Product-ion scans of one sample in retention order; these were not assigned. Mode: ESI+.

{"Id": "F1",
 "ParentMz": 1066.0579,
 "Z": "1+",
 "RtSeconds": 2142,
 "masses": [602.0531,574.0591,546.0278,518.0328,156.0638,138.0531,110.0586],
 "heights": [19,9,100,10,4,17,8]}

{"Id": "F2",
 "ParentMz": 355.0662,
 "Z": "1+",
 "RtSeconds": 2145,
 "masses": [339.0567,338.3049,337.1599,308.9860,295.0135,285.0252,268.9721,266.9601,255.1370,175.0682,103.1012],
 "heights": [5,10,34,7,6,5,4,100,6,12,11]}

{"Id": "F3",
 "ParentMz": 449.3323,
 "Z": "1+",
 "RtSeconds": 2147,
 "masses": [440.7132,433.1800,432.3200,431.2791,421.0882,417.2902,413.2805,407.2570,405.2303,403.2154,392.1657,391.2189,389.2886,385.3495,375.1328,364.1024,331.1877,319.1673,305.7161,255.0297,213.1574,181.1152],
 "heights": [11,10,15,100,10,22,17,8,25,14,7,11,13,5,6,6,9,9,7,6,7,5]}

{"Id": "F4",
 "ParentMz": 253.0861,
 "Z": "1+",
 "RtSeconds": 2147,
 "masses": [239.9166,235.2010,235.1628,229.9203,211.0281,207.2079,196.1673,195.0335,193.0001,168.9818,150.9715,150.9534,135.1156,132.9612,126.9354,123.1149,121.0999,116.9666,109.0998,108.9253,97.1000,95.0844],
 "heights": [17,10,8,49,11,6,6,48,14,100,6,17,6,29,18,6,8,57,9,75,6,10]}

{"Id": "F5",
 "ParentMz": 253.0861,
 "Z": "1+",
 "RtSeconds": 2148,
 "masses": [236.2331,235.1276,217.1633,211.0117,207.1637,197.2371,195.0286,193.1067,189.1502,176.9832,169.0790,155.1946,151.0299,137.1679],
 "heights": [6,100,22,76,17,10,96,35,5,8,5,3,6,4]}

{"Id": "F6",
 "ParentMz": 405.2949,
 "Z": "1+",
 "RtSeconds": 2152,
 "masses": [387.3572,384.9291,365.8939,302.9354,149.0214,128.9519],
 "heights": [5,3,5,3,100,4]}

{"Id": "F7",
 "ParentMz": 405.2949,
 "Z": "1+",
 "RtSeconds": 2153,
 "masses": [396.2749,388.1899,387.3248,363.0681,359.2881,347.2668,345.1927,307.1566,293.1913,289.0535,279.1628,275.0258,274.2122,265.1313,261.1476,247.1015,195.0924,148.9991,141.1031,127.0039,113.1344,84.9800],
 "heights": [5,5,36,8,4,4,4,11,24,50,19,88,4,8,100,59,4,26,15,65,34,11]}

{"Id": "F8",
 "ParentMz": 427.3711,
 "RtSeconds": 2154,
 "masses": [301.1371,269.2077,147.0632,129.0530,111.0427,101.0586],
 "heights": [4,18,7,79,100,38]}

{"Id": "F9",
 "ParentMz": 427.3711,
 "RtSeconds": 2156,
 "masses": [410.3902,409.2925,287.1735,269.1518,128.9904],
 "heights": [3,5,26,100,16]}

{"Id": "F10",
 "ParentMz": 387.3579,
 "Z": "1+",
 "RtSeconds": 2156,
 "masses": [387.3571,369.3461,301.2851,287.2694,275.2329,259.2387,233.2228,233.1867,219.2077,205.1926,175.1458,163.1461,161.1304,149.1304,147.1149,135.1150,133.0997,123.1153,121.0997,109.0998,107.0842,95.0844],
 "heights": [100,9,5,16,9,7,8,6,8,5,9,6,8,12,6,8,6,9,9,11,7,10]}

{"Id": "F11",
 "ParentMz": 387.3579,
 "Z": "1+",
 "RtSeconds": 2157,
 "masses": [369.4435,331.1852,327.2107,301.3532,287.2162,275.3418,273.2562,261.2828,259.2415,257.2681,247.2124,243.2866,235.2333,233.2014,229.2040,221.2569,219.2411,207.2596,203.2225,189.2174,179.2019,85.0733],
 "heights": [100,9,4,11,25,6,6,12,9,5,5,7,4,14,5,7,14,9,4,10,6,8]}

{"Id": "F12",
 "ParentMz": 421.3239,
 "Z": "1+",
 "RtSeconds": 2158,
 "masses": [413.0859,404.2154,403.2756,385.2425,378.0787,377.1937,371.2031,365.2864,363.2260,362.0384,361.1066,309.1919,301.2683,295.1842,293.1426,291.0442,277.0747,267.2698,239.1498,201.1652,154.9981,127.0352],
 "heights": [11,31,100,17,13,7,4,30,15,6,16,17,7,16,9,7,13,6,5,5,38,6]}

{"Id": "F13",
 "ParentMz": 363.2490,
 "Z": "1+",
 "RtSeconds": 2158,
 "masses": [345.2260,332.8423,322.8480,316.8469,314.6640,307.1050,277.8329,251.8576,251.0433,243.2566,236.0824,201.7827,170.1074,159.1136,153.0286,149.0214,133.0824,128.9511,109.0993],
 "heights": [8,6,22,6,5,33,6,6,39,6,5,5,5,5,7,100,6,10,6]}

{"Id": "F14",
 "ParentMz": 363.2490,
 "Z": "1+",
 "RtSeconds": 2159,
 "masses": [355.2675,346.2880,345.2626,319.1397,317.2405,307.1371,303.1432,265.1815,247.0687,195.1372,148.9427,99.1329],
 "heights": [4,12,21,3,4,6,6,18,100,6,16,27]}

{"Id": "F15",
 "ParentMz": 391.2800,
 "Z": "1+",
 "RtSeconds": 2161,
 "masses": [279.0667,260.9505,166.9331,148.9296,113.0200,71.0470],
 "heights": [100,23,18,82,24,6]}

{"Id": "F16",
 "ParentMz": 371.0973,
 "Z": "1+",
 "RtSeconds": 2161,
 "masses": [355.0653,329.0025,325.3253,310.9921,299.0571,285.0060,281.0475,268.9460,266.9955,195.0333,159.0131,149.0430,129.0530,116.9666,111.0426],
 "heights": [43,5,7,7,4,72,4,8,14,100,3,3,4,23,5]}

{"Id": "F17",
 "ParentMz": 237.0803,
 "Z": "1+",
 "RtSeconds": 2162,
 "masses": [237.0805,195.0337,134.9770,116.9667],
 "heights": [7,100,11,80]}

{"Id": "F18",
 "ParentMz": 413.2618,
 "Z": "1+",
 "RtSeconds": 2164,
 "masses": [404.6560,396.2052,395.2015,385.2388,371.1890,370.1134,355.1868,353.3061,352.4001,313.1920,309.1974,301.1115,299.2322,287.2644,283.1022,273.1671,269.1830,255.1444,239.1210,171.1831,129.0224,111.1474],
 "heights": [7,29,79,6,17,8,19,15,19,9,5,100,9,19,9,13,95,65,6,7,21,8]}

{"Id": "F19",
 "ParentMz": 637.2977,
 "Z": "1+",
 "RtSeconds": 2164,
 "masses": [637.2912,581.2346,525.1724,469.1108,393.0809,337.0190,295.1065,239.0430,185.0745,184.0707,147.1150],
 "heights": [4,100,83,21,67,59,5,7,5,32,12]}

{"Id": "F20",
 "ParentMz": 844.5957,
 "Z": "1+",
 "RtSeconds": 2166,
 "masses": [826.6335,808.6689,801.8138,790.7577,785.5177,762.5436,759.2516,757.6224,659.6449,648.3573,646.4952,606.4537,510.3471,508.3909,183.9715],
 "heights": [100,25,3,7,18,4,7,5,29,3,4,13,9,27,13]}

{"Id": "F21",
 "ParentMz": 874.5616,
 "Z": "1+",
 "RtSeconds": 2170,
 "masses": [865.0205,857.7749,856.7239,838.7483,837.8225,830.4807,820.8005,816.8257,815.6697,814.5891,813.8831,800.3158,792.2278,789.5129,787.6041,735.5018,727.4498,689.6865,614.2799,606.4434,590.2827,184.1041],
 "heights": [6,7,55,5,4,6,4,7,17,8,4,3,4,5,27,4,4,100,4,4,4,4]}

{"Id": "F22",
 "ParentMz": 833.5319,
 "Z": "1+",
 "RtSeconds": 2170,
 "masses": [746.4701,219.1718,185.0748,184.0708,183.9849,163.1093,124.9977,107.0482],
 "heights": [18,11,9,100,3,7,4,5]}

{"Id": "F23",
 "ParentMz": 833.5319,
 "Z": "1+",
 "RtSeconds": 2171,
 "masses": [817.5933,816.5712,815.6177,797.5090,789.6272,774.9142,773.6311,772.3491,770.6351,760.7423,748.4578,746.4930,735.0850,714.5001,648.4280,647.3799,639.5069,592.3081,406.3856,356.0535,355.0965,184.0612],
 "heights": [14,15,29,12,14,18,26,11,80,18,22,100,21,21,37,21,12,52,19,15,38,16]}

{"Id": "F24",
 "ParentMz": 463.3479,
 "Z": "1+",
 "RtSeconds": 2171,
 "masses": [417.9750,407.0982,275.0055,272.8279,251.8029,238.8343,224.9747,199.8049,194.7881,184.0712,155.0085,124.9983,106.8871,99.0627],
 "heights": [31,98,54,32,32,28,100,31,32,52,41,48,35,28]}

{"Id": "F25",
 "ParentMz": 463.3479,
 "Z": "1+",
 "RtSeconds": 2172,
 "masses": [463.3418,454.8922,454.2093,446.1770,445.4262,436.2929,435.3600,421.2160,407.1344,405.0621,404.0512,403.2025,401.1514,385.2829,381.0374,379.0099,378.1138,362.0910,319.3292,313.9924,237.1444,140.9440],
 "heights": [35,6,6,80,100,5,5,11,56,6,9,33,6,8,6,9,10,5,8,6,9,5]}

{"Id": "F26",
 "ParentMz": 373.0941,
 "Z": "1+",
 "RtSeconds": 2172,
 "masses": [357.0620,312.2941,311.2910,301.0495,287.0029,286.0062,285.0058,284.2633,283.2601,283.0451,268.9921,246.9575,197.0369,187.0941,140.9889,135.1154,129.0531,128.9541,117.0683,116.9659,111.0429,101.0584],
 "heights": [22,15,7,6,100,15,24,15,26,10,20,25,6,44,13,7,6,6,25,7,26,8]}

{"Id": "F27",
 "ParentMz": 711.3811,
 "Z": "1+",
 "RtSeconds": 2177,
 "masses": [702.1471,694.6344,693.5564,676.5790,653.4424,652.7056,651.3724,625.5919,618.3118,613.5978,599.4963,564.6289,377.2438],
 "heights": [4,6,20,4,100,13,11,5,4,16,3,3,4]}

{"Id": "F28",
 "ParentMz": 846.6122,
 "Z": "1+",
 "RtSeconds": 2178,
 "masses": [829.6274,828.6997,826.8285,810.7135,790.3881,787.5992,783.3229,761.5610,759.4467,728.7313,723.3989,704.5876,679.6318,663.5474,662.5883,661.7202,660.6113,639.5552,605.7026,510.4613,283.1187,184.0240],
 "heights": [11,100,4,15,4,46,10,5,9,3,5,6,4,13,6,100,8,5,4,7,3,14]}

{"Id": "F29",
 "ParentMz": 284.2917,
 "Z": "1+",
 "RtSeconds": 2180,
 "masses": [267.3335,266.7301,266.0597,256.1996,253.2605,251.2811,248.1882,242.0712,241.0128,239.2290,238.2095,237.1836,225.1766,224.1473,221.1770,215.1989,178.0995,160.9720,151.9695,137.1275,133.0041,129.1395],
 "heights": [24,27,100,20,6,5,6,28,10,15,16,5,6,50,8,5,7,10,14,6,6,7]}

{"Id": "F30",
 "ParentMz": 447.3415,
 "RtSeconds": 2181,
 "masses": [407.7840,396.7124,391.1009,361.0938,358.8950,335.0407,318.8495,259.0096,245.0902,207.9647,189.0281,179.0406,177.0312,173.0809,165.0280,164.9202,161.0337,149.0215,147.1153,147.0188,117.0085,111.1146],
 "heights": [58,9,55,17,19,43,20,92,49,11,38,11,11,8,14,13,13,63,29,63,100,12]}

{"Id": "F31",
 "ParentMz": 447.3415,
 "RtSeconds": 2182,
 "masses": [438.8036,431.0255,430.2287,429.3642,417.2407,404.1484,391.9682,391.1092,390.3618,389.2918,387.0722,385.2574,384.1843,371.7456,363.1995,335.1757,314.2816,313.3769,307.0664,289.2244,279.1366,141.1012],
 "heights": [6,100,7,61,7,8,5,39,5,7,15,7,5,12,5,18,6,10,45,48,8,50]}

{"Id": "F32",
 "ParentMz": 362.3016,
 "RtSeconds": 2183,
 "masses": [345.2490,313.2874,295.2321,285.2209,275.1624,271.1564,263.2400,261.2202,233.1179,229.1302,221.1268,219.1677,217.1778,203.0980,201.1030,193.1377,189.1112,187.0753,183.1239,177.1622,148.9922,134.9957],
 "heights": [100,38,26,9,3,9,4,4,3,4,4,4,6,5,5,3,3,5,4,5,3,3]}

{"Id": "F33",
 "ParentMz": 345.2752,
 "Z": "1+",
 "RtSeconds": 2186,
 "masses": [327.2719,313.2229,295.2124,289.2497,285.2612,275.2790,271.2126,263.0795,261.2064,247.1383,233.1287,229.1698,217.2411,215.1674,207.1831,203.1630,201.1204,181.0860,177.2298],
 "heights": [9,100,29,4,14,5,15,6,11,6,4,4,5,5,3,6,5,4,4]}

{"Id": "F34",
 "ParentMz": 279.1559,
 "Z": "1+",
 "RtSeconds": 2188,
 "masses": [262.0060,261.2179,251.2195,243.2330,237.1609,219.1551,204.9694,203.1296,195.1166,181.0943,166.9738,157.0820,151.1529,148.9774,130.9775,121.0824],
 "heights": [6,27,4,11,5,7,100,5,6,5,22,3,4,19,5,7]}

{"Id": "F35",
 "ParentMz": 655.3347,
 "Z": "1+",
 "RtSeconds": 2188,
 "masses": [655.3325,449.1698,448.1670,447.1640,419.1598,418.1569,393.1082,392.1053,391.1018,385.1991,384.1967,355.1889,354.1866,353.1830,325.1799,324.1763,246.0936,245.0906,241.0597,189.0289,118.0119,117.0087],
 "heights": [100,92,80,33,15,17,35,44,27,25,26,42,54,35,14,21,29,39,14,21,14,79]}

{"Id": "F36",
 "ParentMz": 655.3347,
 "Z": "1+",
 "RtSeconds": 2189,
 "masses": [637.4039,599.3224,450.1334,449.1631,448.1560,447.1555,403.2981,393.2013,392.0804,391.1723,385.3096,384.2449,370.2896,355.2423,354.1694],
 "heights": [4,12,4,100,99,37,4,18,19,11,4,4,3,4,7]}

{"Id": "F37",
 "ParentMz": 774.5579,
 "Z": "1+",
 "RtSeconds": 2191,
 "masses": [757.5944,756.5864,716.5157,714.5079,184.0203],
 "heights": [4,42,8,4,100]}

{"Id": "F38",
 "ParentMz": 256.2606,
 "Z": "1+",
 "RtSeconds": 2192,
 "masses": [239.0806,238.1469,228.1988,221.2272,220.2170,213.9773,210.1404,203.1161,200.0678,197.2285,196.1315,194.9561,187.1961,186.0177,139.0656,128.9731,115.9422,97.0992,95.0878],
 "heights": [68,100,4,12,11,13,18,5,9,9,24,13,5,6,7,6,4,6,4]}

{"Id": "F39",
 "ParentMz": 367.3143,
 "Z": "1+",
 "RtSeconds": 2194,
 "masses": [350.3102,349.2773,340.0231,337.1702,331.3927,325.2519,324.2871,308.9558,307.2151,293.1322,291.2518,251.2454,233.1060,175.1208],
 "heights": [12,44,33,4,8,8,5,100,9,4,3,5,6,4]}

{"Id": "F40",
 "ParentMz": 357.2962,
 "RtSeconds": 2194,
 "masses": [341.0293,326.8493,316.8542,288.0045,287.0031,286.0065,285.0061,268.9927,267.9641,266.9946,115.0376],
 "heights": [3,14,61,7,100,19,28,21,23,4,25]}

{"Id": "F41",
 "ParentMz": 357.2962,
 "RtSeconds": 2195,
 "masses": [348.6741,341.0730,340.1336,339.1530,329.3199,321.3466,315.1750,314.0783,297.1786,296.3134,283.2611,269.9736,268.9598,267.1410,245.0666,227.1270,225.0137,132.9227,115.0154,113.1175],
 "heights": [3,3,7,27,5,9,5,3,7,4,3,7,25,3,100,12,5,20,36,8]}

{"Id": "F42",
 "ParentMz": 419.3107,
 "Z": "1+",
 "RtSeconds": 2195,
 "masses": [416.2787,413.0266,352.0030,330.2241,175.1457,167.0382,167.0331,149.0213,117.0679,106.9715],
 "heights": [7,5,6,6,6,5,5,100,18,5]}

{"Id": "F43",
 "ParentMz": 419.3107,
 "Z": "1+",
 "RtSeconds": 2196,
 "masses": [402.3558,401.3493,363.1628,361.1249,359.0705,323.2102,297.0186,293.2586,275.0550,265.2053,221.1624,148.9650,127.1160],
 "heights": [12,28,4,6,3,3,6,44,100,6,6,14,54]}

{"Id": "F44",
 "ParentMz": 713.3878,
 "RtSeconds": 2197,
 "masses": [704.5497,696.4939,695.2312,677.4828,671.3223,669.2659,657.1670,655.3356,654.5703,653.5645,652.7400,640.2089,631.3052,628.2792,615.6912,614.8199,592.7450,572.4441,369.0371,368.3363,321.1278,184.1005],
 "heights": [13,32,67,13,12,11,13,100,21,26,12,11,8,37,14,21,9,9,13,13,8,10]}

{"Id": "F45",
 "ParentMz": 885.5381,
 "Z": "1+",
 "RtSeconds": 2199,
 "masses": [885.5482,868.9456,867.5547,829.4579,826.5802,825.5957,822.5128,809.4062,800.3092,798.5808,782.6470,777.1860,714.1631,685.5541,625.5183,503.2011,368.3577,341.3271,183.8916],
 "heights": [15,5,21,5,8,3,6,4,9,12,3,4,3,4,100,3,3,17,3]}

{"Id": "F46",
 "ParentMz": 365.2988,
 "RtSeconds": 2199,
 "masses": [365.2981,339.6718,325.9729,315.3865,277.2592,211.9340,203.0504,123.1153,109.0995,103.8659,95.0843],
 "heights": [100,1,1,1,1,1,2,1,1,1,1]}

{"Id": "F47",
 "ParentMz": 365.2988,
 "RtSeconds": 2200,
 "masses": [348.2145,347.2251,337.3105,330.7361,323.0868,319.2423,307.1656,305.2239,301.3776,299.3736,277.2731,276.1886,249.1367,207.2622,197.1621,193.0770,191.2077,179.1098,169.1866,166.1963,165.1788,121.0816],
 "heights": [35,100,14,10,9,17,18,28,6,14,7,4,19,14,6,14,7,9,5,4,6,4]}

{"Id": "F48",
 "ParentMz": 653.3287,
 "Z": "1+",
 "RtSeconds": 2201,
 "masses": [653.3280,447.1636,417.1537,401.2039,391.1023,383.1936,369.1775,361.0920,353.1831,335.0404,323.1730,297.1211,267.1104,259.0101,245.0905,241.0592,211.0489,189.0285,165.0290,159.0185,147.0187,117.0086],
 "heights": [52,100,22,18,57,32,6,15,64,6,24,8,5,9,39,17,10,18,6,5,10,51]}

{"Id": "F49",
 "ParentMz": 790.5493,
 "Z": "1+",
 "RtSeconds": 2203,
 "masses": [788.8828,773.6183,772.4558,761.4664,756.6157,732.6660,731.6255,730.5837,727.8663,716.9611,702.5312,685.6262,670.4811,649.6378,605.4731,591.4228,508.5216,495.4731,446.3754,440.1387,419.2708,184.0099],
 "heights": [5,40,55,7,5,8,35,16,5,9,5,6,8,8,100,34,6,5,35,5,6,24]}

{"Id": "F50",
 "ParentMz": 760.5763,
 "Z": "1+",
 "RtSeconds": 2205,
 "masses": [743.6448,742.5825,725.3085,724.3304,701.4270,675.3442,580.4321,575.3313,547.3799,505.2032,282.9749,282.1248,281.1000,183.9975],
 "heights": [8,38,5,4,3,7,12,6,3,7,3,3,4,100]}

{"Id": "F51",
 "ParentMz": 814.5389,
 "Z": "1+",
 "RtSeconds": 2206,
 "masses": [797.6088,796.6418,787.2192,782.2673,778.6058,755.6328,754.9136,740.5635,738.5636,729.4731,727.6107,718.3075,714.5585,675.7513,641.6140,629.5481,607.6249,606.7520,596.4452,594.5060,459.3181,184.0320],
 "heights": [40,100,15,33,16,53,26,12,25,52,23,17,14,15,15,28,17,39,11,23,15,97]}

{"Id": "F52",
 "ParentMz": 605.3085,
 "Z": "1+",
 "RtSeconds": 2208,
 "masses": [605.3071,399.1433,337.1885,335.1729,315.0877,281.1269,279.1109,269.1267,225.0645,161.0941,149.0343,121.0997,109.0999,97.1000,95.0844],
 "heights": [100,21,6,4,1,2,5,10,10,1,1,1,1,1,1]}

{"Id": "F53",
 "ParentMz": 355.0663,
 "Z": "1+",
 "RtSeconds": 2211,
 "masses": [355.0708,339.0917,337.2336,336.3256,310.8397,285.0301,268.0144,266.9456,175.0286,103.1091],
 "heights": [22,8,13,5,4,6,5,100,8,7]}

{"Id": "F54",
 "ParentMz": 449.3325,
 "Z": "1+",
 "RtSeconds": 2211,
 "masses": [409.7818,407.2927,389.2977,387.1729,371.1881,370.1935,358.8933,340.9682,339.1370,320.8507,313.9190,183.8003,174.1435,123.1156,109.0746,91.0029],
 "heights": [77,100,75,18,50,21,22,19,16,31,18,16,16,19,23,17]}

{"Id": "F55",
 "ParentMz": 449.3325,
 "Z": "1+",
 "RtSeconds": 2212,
 "masses": [449.3307,433.2128,432.4131,431.3299,420.3504,417.2698,408.2913,406.2849,405.2380,391.3691,389.2626,379.0058,371.2517,370.1831,367.2914,364.2342,362.8803,349.2414,337.1458,284.9727,255.1283,231.2717],
 "heights": [100,9,19,69,4,5,5,5,8,11,40,5,5,4,6,6,5,5,5,5,4,7]}

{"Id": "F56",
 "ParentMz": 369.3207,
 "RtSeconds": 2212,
 "masses": [369.3198,327.0734,324.3216],
 "heights": [100,5,7]}

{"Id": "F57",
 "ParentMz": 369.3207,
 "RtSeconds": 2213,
 "masses": [352.3027,351.2790,341.4049,334.2705,327.9553,327.0520,325.2793,324.3669,313.2767,311.1428,309.2610,295.2129,287.2435,285.1944,281.0971,269.1477,259.2903,257.1739,253.2794,243.2165,233.2690,147.1951],
 "heights": [17,55,8,9,8,92,15,100,15,13,24,8,15,7,14,6,6,9,6,10,6,11]}

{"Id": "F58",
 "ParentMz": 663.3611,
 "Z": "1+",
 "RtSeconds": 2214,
 "masses": [605.3058,551.3185,527.2913,495.2584,439.1939,399.1423,359.1079,337.1880,279.1135,269.1268,225.0642,185.0742,184.0708,124.9987,95.0848],
 "heights": [50,5,11,30,15,15,4,4,4,8,7,15,100,4,5]}

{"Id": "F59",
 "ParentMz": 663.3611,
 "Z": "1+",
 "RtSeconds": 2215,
 "masses": [645.5714,607.4700,605.3028,578.3351,551.1519,527.3848,184.1360],
 "heights": [5,29,100,3,8,7,7]}

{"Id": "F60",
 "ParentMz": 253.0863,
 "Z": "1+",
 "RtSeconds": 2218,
 "masses": [239.9152,235.1998,229.9203,211.0279,196.1674,195.0971,195.0332,192.9996,168.9818,150.9713,150.9537,137.1316,132.9613,126.9356,123.1153,121.0993,116.9666,109.1000,108.9253,107.0836,98.9828,95.0844],
 "heights": [11,6,44,7,10,7,46,11,100,5,21,7,27,19,9,5,57,10,76,6,6,11]}

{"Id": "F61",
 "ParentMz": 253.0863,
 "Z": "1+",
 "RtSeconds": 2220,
 "masses": [236.0117,235.0897,217.1012,210.9568,207.2188,197.0700,196.1049,194.9688,193.0404,179.2142,177.0843,174.9458,173.1015,168.9387,155.0565,153.1787,137.1523,135.0411],
 "heights": [5,100,29,90,10,9,3,83,39,5,8,7,4,7,4,6,4,5]}

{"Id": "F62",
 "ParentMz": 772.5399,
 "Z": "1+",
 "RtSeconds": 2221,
 "masses": [755.7643,754.5551,729.6475,713.6200,712.5333,710.5013,695.4745,687.4939,674.5323,665.4187,649.8353,631.6174,605.4503,579.2734,554.3967,516.5485,508.7612,504.4597,439.2608,429.3057,415.1971,183.9452],
 "heights": [5,100,6,42,16,5,5,10,6,7,6,7,4,4,10,4,6,6,6,10,5,77]}

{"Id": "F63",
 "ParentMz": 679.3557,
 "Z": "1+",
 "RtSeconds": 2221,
 "masses": [658.7917,621.2929,538.8806,533.6097,518.8830,504.0305,495.2253,456.6840,292.2304,291.3167,281.8652,273.1188,271.7024,264.7509,196.8334,185.0759,184.0708,170.1277,156.0617,133.0847,128.9647,102.9036],
 "heights": [5,7,5,4,4,5,4,4,7,5,5,5,4,5,4,8,100,4,5,10,4,4]}

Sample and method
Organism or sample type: Homo sapiens
Mass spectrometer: LTQ Orbitrap Velos
Time: 7 h
Material: cultured lung cells, lipid extract
Extract: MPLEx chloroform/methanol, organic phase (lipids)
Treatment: pandemic H1N1 influenza virus (Cal04)
Strain: Calu-3
Method: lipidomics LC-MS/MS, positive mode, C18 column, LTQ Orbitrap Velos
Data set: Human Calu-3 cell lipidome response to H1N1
